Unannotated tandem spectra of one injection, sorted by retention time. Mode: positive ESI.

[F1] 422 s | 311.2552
311.254 100
309.276 11
293.221 9
267.159 7
169.128 6
125.072 6
275.258 6
109.104 6
141.094 6
278.217 6
95.090 6
114.119 5
217.190 5
207.210 5
168.144 5
228.177 5
275.086 5
219.214 5
294.258 5
193.126 4
208.123 4
241.205 4

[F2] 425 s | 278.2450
278.245 100
261.223 19
139.073 18
179.078 17
161.134 17
93.069 17
105.075 17
261.198 16
163.108 16
241.201 15
177.145 14
189.133 14
176.129 13
191.091 13
168.146 11
259.208 11
209.160 11
195.134 11
260.163 11
260.215 10
123.111 10
109.092 10

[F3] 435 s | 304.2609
304.258 100
95.085 10
287.243 10
145.092 6
189.168 5
221.160 4
249.189 4
200.153 4
171.115 4
117.063 4
191.161 4
107.084 4
163.131 4
285.161 4
155.182 4
207.129 4
269.248 3
193.115 3
240.239 3
173.116 3
261.035 3
201.098 3

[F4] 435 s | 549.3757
549.375 100
546.407 47
547.374 26
546.340 12
531.375 10
532.362 7
337.104 6
271.158 6
531.341 6
266.130 6
189.109 5
210.105 5
254.140 4
282.290 4
240.096 4
295.137 4
151.109 3
254.166 3
239.238 3
517.346 3
251.214 3
312.157 3

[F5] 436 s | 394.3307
132.101 100
348.325 22
86.097 18
376.318 9
263.235 9
133.105 9
349.329 6
245.224 5
114.092 3
349.290 3
145.098 3
179.170 3
159.116 3
121.100 3
208.152 3
95.086 2
84.079 2
377.297 2
377.347 2
378.333 2
377.261 2
87.103 2

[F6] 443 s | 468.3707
188.129 100
154.121 96
336.289 67
337.283 46
155.111 32
465.311 24
154.092 22
277.216 21
186.113 21
172.136 20
466.385 19
157.117 19
295.213 18
125.095 17
338.279 17
132.107 17
97.097 16
111.049 15
109.103 15
367.323 15
156.135 14
378.346 14

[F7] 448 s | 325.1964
325.194 100
323.247 7
95.086 6
323.289 5
171.133 4
177.166 4
187.149 4
306.295 4
194.111 4
279.171 3
93.067 3
240.128 3
151.113 3
266.189 3
225.219 3
213.057 2
180.130 2
278.235 2
289.181 2
123.085 1

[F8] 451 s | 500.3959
170.118 100
482.378 99
483.389 34
313.263 30
244.152 26
500.396 25
339.290 20
482.308 17
337.263 16
227.128 16
479.366 14
323.295 14
484.389 13
107.091 11
152.106 11
188.121 10
135.072 10
498.392 10
202.150 10
338.265 10
127.150 10
202.116 10

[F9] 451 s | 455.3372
455.341 100
453.353 55
145.088 47
173.081 44
263.243 32
202.150 30
173.119 26
191.100 25
303.239 24
453.288 23
304.380 22
186.113 21
150.188 21
165.157 20
99.085 20
269.192 19
97.064 19
127.076 19
213.113 19
128.075 18
437.336 18
438.341 18

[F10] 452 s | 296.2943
296.295 100
277.217 25
95.090 15
279.260 11
100.077 9
257.242 9
183.145 8
189.118 8
279.230 8
294.205 7
255.231 6
147.120 6
237.238 6
245.226 6
280.242 5
128.107 5
165.117 5
169.113 5
237.164 5
251.246 5
111.108 5
179.136 5

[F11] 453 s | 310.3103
310.309 100
293.211 13
184.170 12
308.294 7
155.107 6
121.080 5
95.082 5
241.211 5
234.231 5
237.217 5
291.173 5
291.202 4
122.104 4
137.138 4
171.114 4
240.229 4
166.155 4
209.131 4
156.107 4
125.138 4
97.098 4
295.187 4

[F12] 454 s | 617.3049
617.308 100
315.095 16
269.133 14
259.031 10
615.489 10
614.448 6
389.170 6
389.147 5
275.032 5
543.237 5
615.392 4
179.066 4
615.334 4
263.237 4
515.216 4
331.075 3
597.422 3
245.231 3
167.064 3
316.097 3
336.220 3
390.169 3

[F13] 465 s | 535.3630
535.358 100
533.341 72
532.411 11
532.353 9
533.274 8
258.199 7
254.174 7
281.174 7
197.097 6
520.380 5
350.341 5
532.456 5
250.183 4
311.255 4
224.204 4
240.203 4
519.357 4
339.305 4
221.067 4
238.178 4
334.280 4
355.069 4

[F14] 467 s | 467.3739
467.373 100
465.323 45
339.295 39
465.390 21
216.168 18
93.068 17
186.184 15
448.415 15
169.082 14
127.120 13
151.154 13
285.238 13
210.067 12
129.093 12
177.072 12
449.353 11
286.234 11
323.309 11
367.191 11
123.081 11
186.113 11
86.064 11

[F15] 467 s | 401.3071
137.062 100
119.053 83
399.311 41
401.304 29
138.059 13
120.056 11
139.057 11
399.268 9
399.344 8
399.235 7
228.211 7
97.103 6
211.144 6
160.134 6
203.050 6
95.083 6
123.074 5
381.353 5
382.329 5
135.124 5
119.028 4
356.702 4

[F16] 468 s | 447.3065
447.309 100
303.228 45
445.233 31
304.235 20
445.325 12
431.364 10
95.089 7
445.359 7
427.340 6
427.366 6
303.163 5
276.179 5
169.096 5
319.234 4
163.123 4
431.325 4
123.106 4
179.074 4
275.193 4
123.124 4
359.143 4
136.121 4

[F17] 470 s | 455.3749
455.373 100
297.277 39
200.132 25
453.352 20
323.310 14
201.130 13
453.306 11
436.338 11
142.079 10
437.322 9
437.398 9
129.072 9
231.189 9
95.086 8
402.304 8
297.231 8
281.235 8
179.147 8
228.160 7
324.268 7
391.324 7
313.211 7

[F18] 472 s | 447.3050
445.226 100
447.306 93
303.225 73
259.034 43
278.251 36
303.161 26
445.332 26
275.194 25
179.062 23
145.100 22
304.208 22
333.094 22
237.091 22
323.295 21
181.093 20
183.116 19
191.142 19
169.055 19
444.311 19
171.115 18
241.025 17
167.098 17

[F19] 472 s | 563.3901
561.421 100
207.134 84
267.159 65
298.137 54
561.342 52
560.393 51
273.189 42
251.138 41
251.107 40
337.274 40
291.188 38
560.441 36
187.124 32
251.035 32
266.156 32
283.182 31
109.101 30
268.168 29
217.132 29
223.128 29
133.095 28
179.134 28

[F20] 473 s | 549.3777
547.358 100
253.184 42
531.409 29
267.166 26
339.294 25
233.076 25
279.225 22
194.121 20
249.182 19
95.084 18
234.080 17
405.319 17
546.420 17
532.400 17
237.223 17
533.412 17
295.244 17
533.459 16
266.181 15
277.189 15
252.173 14
529.380 14

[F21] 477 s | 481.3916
479.333 100
323.299 58
465.306 31
463.412 28
269.260 25
142.088 25
182.141 24
225.112 23
200.133 23
463.340 23
198.131 23
140.070 22
121.093 20
207.076 20
216.156 20
143.102 20
269.166 20
143.059 19
233.079 19
85.026 18
295.258 18
97.108 18

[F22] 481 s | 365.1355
365.132 100
363.285 42
363.226 7
243.104 4
85.105 4
363.342 3
309.288 3
159.125 3
317.210 3
251.189 3
261.218 3
145.103 2
217.150 2
320.257 2
199.150 2
306.237 2
147.121 2
291.250 2
296.170 2
133.099 2
185.108 2
247.236 2

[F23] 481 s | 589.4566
589.449 100
587.425 20
587.457 17
291.197 14
293.209 12
587.381 11
163.148 9
297.243 9
195.136 9
279.233 8
275.195 8
213.154 8
277.208 7
319.231 7
309.204 7
337.235 7
571.405 7
586.435 7
312.202 6
308.185 6
246.211 5
335.219 5

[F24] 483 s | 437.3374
437.338 100
435.312 6
98.061 5
324.292 3
265.247 3
337.288 3
363.376 3
137.128 3
419.402 2
435.391 2
201.162 2
238.187 2
107.085 2
185.134 2
388.364 2
419.351 2
238.232 2
267.170 2
360.268 2
277.194 2
98.033 2
281.180 2

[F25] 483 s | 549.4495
277.215 100
295.225 86
547.374 84
280.238 44
189.110 41
339.282 39
296.226 38
276.207 33
179.146 30
533.395 30
195.134 30
250.148 29
294.239 29
165.123 29
547.424 28
248.158 25
291.145 24
546.443 24
275.197 23
236.174 23
151.115 22
377.340 22

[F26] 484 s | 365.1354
365.135 100
363.278 14
159.110 2
363.220 2
305.184 2
97.081 1
123.112 1
265.206 1
289.253 1
340.214 1
347.228 1
122.841 1
294.274 1
167.068 1
97.096 1
273.229 1
95.090 1
307.243 1
266.207 1
293.209 1
317.889 1
363.188 1

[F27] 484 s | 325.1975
325.199 100
323.268 9
111.114 4
283.266 4
227.169 4
285.251 4
265.184 4
306.197 4
266.259 3
175.099 3
227.204 3
110.104 3
323.235 3
265.253 2
323.298 2
247.238 2
213.116 2
171.104 2
242.205 2
323.198 2

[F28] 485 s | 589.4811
589.479 100
587.435 10
291.197 4
295.226 4
189.168 4
257.030 3
477.369 3
571.466 3
497.437 3
463.345 3
587.377 3
189.129 3
572.462 3
571.378 3
281.213 3
277.238 3
161.121 2
319.223 2
407.317 2
287.240 2
311.221 2
461.401 2

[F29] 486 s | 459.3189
459.322 100
297.273 26
439.358 13
201.110 12
457.360 11
297.250 11
157.105 6
438.324 6
297.216 5
179.106 5
201.083 5
299.273 5
221.154 5
383.303 5
457.310 5
173.101 5
205.161 5
411.371 5
303.232 4
151.141 4
218.142 4
275.196 4

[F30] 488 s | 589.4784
589.475 100
587.407 44
249.109 16
277.209 11
309.198 9
306.202 9
295.201 8
306.180 8
291.186 7
586.430 6
171.115 6
571.451 6
289.236 5
293.189 5
575.437 5
572.448 5
335.217 5
587.280 5
297.291 5
333.176 5
251.164 5
233.149 4

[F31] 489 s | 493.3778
109.097 100
491.345 86
135.104 80
264.139 75
282.235 73
401.348 69
421.387 68
491.394 68
277.241 63
167.119 61
193.127 60
107.076 59
189.167 59
490.450 58
438.244 57
192.171 56
267.249 55
279.221 54
163.082 52
351.188 52
477.402 52
491.419 52

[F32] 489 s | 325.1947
325.195 100
285.283 23
256.261 12
267.275 11
285.254 11
303.283 9
117.084 8
269.139 7
212.979 6
97.064 6
253.225 5
163.144 5
286.258 5
207.177 5
212.204 5
233.175 5
286.284 5
217.143 4
270.285 4
117.100 4
247.242 4
147.122 4

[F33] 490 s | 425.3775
425.375 100
423.347 35
217.194 33
180.987 33
407.350 31
203.180 30
271.232 26
175.152 21
95.087 20
207.166 20
407.380 20
423.315 19
132.095 18
168.109 18
161.140 17
179.183 17
201.166 17
86.095 16
243.208 16
189.161 16
109.094 15
133.073 15

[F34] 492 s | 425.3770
425.371 100
407.369 48
132.097 39
245.229 28
161.138 27
191.182 26
406.379 24
408.361 24
180.982 24
91.049 23
177.166 22
205.194 21
95.079 21
405.272 20
101.071 20
175.147 20
407.319 20
217.196 19
220.153 19
233.193 19
188.159 18
189.162 18

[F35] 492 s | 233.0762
233.078 100
129.103 12
214.133 7

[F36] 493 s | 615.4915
615.494 100
613.453 20
337.241 13
335.222 8
597.490 7
203.187 6
261.219 6
613.346 5
321.238 5
425.336 5
334.186 5
336.242 5
599.454 5
171.117 5
317.204 4
313.260 4
612.423 4
419.263 4
489.391 4
351.261 4
339.285 4
557.448 4

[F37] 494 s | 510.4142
323.290 100
228.157 97
170.118 93
510.407 49
229.163 33
229.132 21
324.291 21
507.365 17
196.163 17
508.406 17
171.119 16
147.122 16
339.288 15
337.276 15
228.093 14
230.160 14
197.145 14
313.272 14
494.391 13
136.090 13
319.243 13
100.071 13

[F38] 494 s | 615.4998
615.495 100
613.474 15
597.482 10
279.220 7
297.259 7
319.223 7
335.221 6
321.282 5
599.485 5
399.363 5
213.158 4
175.149 4
317.219 4
504.425 4
285.245 4
277.225 4
329.229 4
321.244 4
337.265 4
503.410 3
227.170 3
187.143 3

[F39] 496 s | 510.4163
170.118 100
228.159 77
323.294 64
492.370 37
508.380 32
507.368 31
493.394 29
338.263 26
168.103 24
325.291 24
324.304 24
229.152 23
196.174 22
246.159 22
507.438 19
494.391 19
255.051 18
210.196 18
198.119 17
313.196 17
187.153 16
493.363 16

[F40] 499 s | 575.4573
295.227 100
277.219 66
179.148 33
575.460 33
294.205 31
279.223 31
296.225 29
389.350 27
189.112 26
263.235 26
293.197 17
557.424 17
573.490 16
173.116 15
275.192 14
195.140 14
278.194 14
151.114 14
264.246 13
404.355 13
390.340 12
195.109 11

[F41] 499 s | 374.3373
374.334 100
149.042 5
276.237 4
149.099 4
358.233 4
305.159 4
135.109 3
357.238 3
199.133 3
149.061 2
354.266 2
136.180 2
371.757 1

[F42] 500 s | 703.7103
352.355 100
353.362 26
701.501 7
295.001 6
175.128 6
352.251 4
233.174 4
117.091 4
700.544 4
133.090 4
700.503 3
365.122 3
184.165 3
248.985 3
651.333 3
611.339 3
177.013 2
328.169 2
101.093 2
682.490 2
683.484 2
169.153 2

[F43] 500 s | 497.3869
323.276 100
297.281 62
479.359 57
215.129 56
324.291 46
184.133 44
109.104 35
216.137 35
242.171 35
260.188 32
480.350 31
479.392 30
277.208 28
213.104 25
268.197 23
480.400 23
125.081 22
495.230 22
202.144 22
298.282 22
495.364 22
224.210 20

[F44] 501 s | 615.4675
615.462 100
613.467 31
335.219 28
317.209 28
321.239 25
319.228 24
295.225 16
95.083 14
277.218 12
597.461 11
319.192 11
612.491 8
221.227 8
317.155 8
336.228 8
261.098 8
279.232 8
599.479 8
295.167 8
247.184 7
151.118 7
285.199 7

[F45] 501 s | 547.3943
547.396 100
295.224 56
277.216 44
295.202 30
275.202 29
179.146 20
236.199 19
531.395 18
95.088 18
207.096 17
195.135 15
545.359 14
189.109 13
239.238 12
282.144 12
545.397 12
544.362 10
545.456 10
121.058 9
531.434 9
228.123 8
533.453 8

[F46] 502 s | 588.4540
306.206 100
295.231 48
288.195 35
335.219 34
277.214 29
307.207 24
586.427 21
586.452 18
307.184 16
585.394 14
571.471 12
151.111 11
311.259 11
332.197 11
288.170 11
296.212 11
373.263 11
190.129 10
248.216 10
333.206 10
161.090 10
161.137 10

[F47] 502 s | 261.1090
181.126 100
243.194 93
107.060 91
231.134 90
119.107 55
159.121 55
228.116 48

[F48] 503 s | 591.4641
591.459 100
589.434 25
306.207 17
335.225 16
589.492 16
279.228 13
589.392 13
307.214 12
277.221 11
295.225 11
293.212 7
297.278 7
588.453 7
288.195 7
306.163 6
161.122 6
588.414 5
338.261 5
207.120 5
335.193 5
317.147 4
310.190 4

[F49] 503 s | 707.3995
707.396 100
705.499 16
352.348 10
337.098 10
704.502 10
277.217 9
651.334 8
613.345 7
175.137 7
651.271 6
365.143 5
297.025 5
577.269 5
317.208 5
705.292 4
521.193 4
705.415 4
179.030 3
423.204 3
313.152 3
606.363 3
689.489 3

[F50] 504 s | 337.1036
337.100 100
321.300 7
322.313 5
240.235 4
81.070 4
335.228 4
303.294 3
335.183 3
95.078 3
121.082 3
226.215 3
114.089 3
128.095 3
99.064 2
233.222 2
97.084 2
98.077 2
303.323 2
277.282 2
282.229 2
177.170 2
335.263 2

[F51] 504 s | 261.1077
164.103 100
216.179 88
139.112 83
251.206 83

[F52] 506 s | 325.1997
325.196 100
256.253 17
137.005 10
241.188 10
307.261 10
193.131 10
131.070 9
308.216 8
109.103 8
266.256 8
246.124 7
271.173 7
88.043 7
306.154 6
215.180 5

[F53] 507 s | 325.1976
325.198 100
305.272 10
256.269 9
312.682 9
281.220 8
213.119 8
199.149 8
257.219 7
193.121 7
307.256 6
257.269 6
245.175 6
203.118 5
323.245 5
214.780 5
308.263 4
323.293 4

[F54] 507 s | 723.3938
723.393 100
721.478 18
667.325 15
720.548 10
721.385 9
668.327 7
720.488 6
499.123 6
611.251 6
593.293 6
277.204 5
720.449 5
721.585 5
166.082 5
555.199 5
350.275 5
322.260 4
716.452 4
170.971 4
509.379 4
668.280 4
297.281 4

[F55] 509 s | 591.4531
591.456 100
589.455 38
335.204 31
335.215 30
279.233 29
317.213 28
336.218 25
297.241 20
306.199 14
241.193 14
179.152 13
295.244 13
589.373 13
112.081 13
235.128 12
323.302 11
310.205 10
337.273 10
308.211 10
588.459 10
337.222 10
252.157 10

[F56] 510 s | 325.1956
325.199 100
111.103 10
209.981 8
125.092 8
173.135 8
265.250 8
241.222 7
192.143 7
161.088 6
256.263 6
186.168 5
323.288 4
269.138 3

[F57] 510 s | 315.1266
149.056 100
313.311 34
97.063 32
313.327 29
280.261 19
195.130 17
299.255 16
149.009 14
240.225 12
312.332 10
255.149 6

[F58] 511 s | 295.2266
277.211 100
293.192 58
295.231 51
171.138 37
233.229 36
112.086 34
164.113 33
167.142 33
99.081 29
165.123 28
207.141 28
151.108 27
293.299 27
259.194 27
231.205 26
109.098 25
189.082 25
149.105 24
101.059 24
189.105 23
195.184 23
121.090 23

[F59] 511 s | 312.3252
312.321 100
83.076 14
123.108 14
172.127 14
166.121 12
193.162 11
293.231 11
277.209 11
278.208 11
253.205 11
194.167 10
296.242 8
297.148 8
194.118 8
286.111 3

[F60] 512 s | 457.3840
297.278 100
201.146 62
298.279 47
439.382 20
437.324 17
213.152 17
201.083 14
311.281 13
202.124 11
198.102 10
297.212 10
240.197 10
347.163 10
153.088 9
395.279 9
457.379 9
202.160 8
442.379 8
239.244 8
241.193 8
329.322 8
455.341 8

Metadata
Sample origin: Homo sapiens
Instrument: maXis
Material: skin swab
Extract: 80% methanol
Treatment: decomposition of donor body outdoors
Method: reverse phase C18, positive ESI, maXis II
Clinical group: deceased
Dataset: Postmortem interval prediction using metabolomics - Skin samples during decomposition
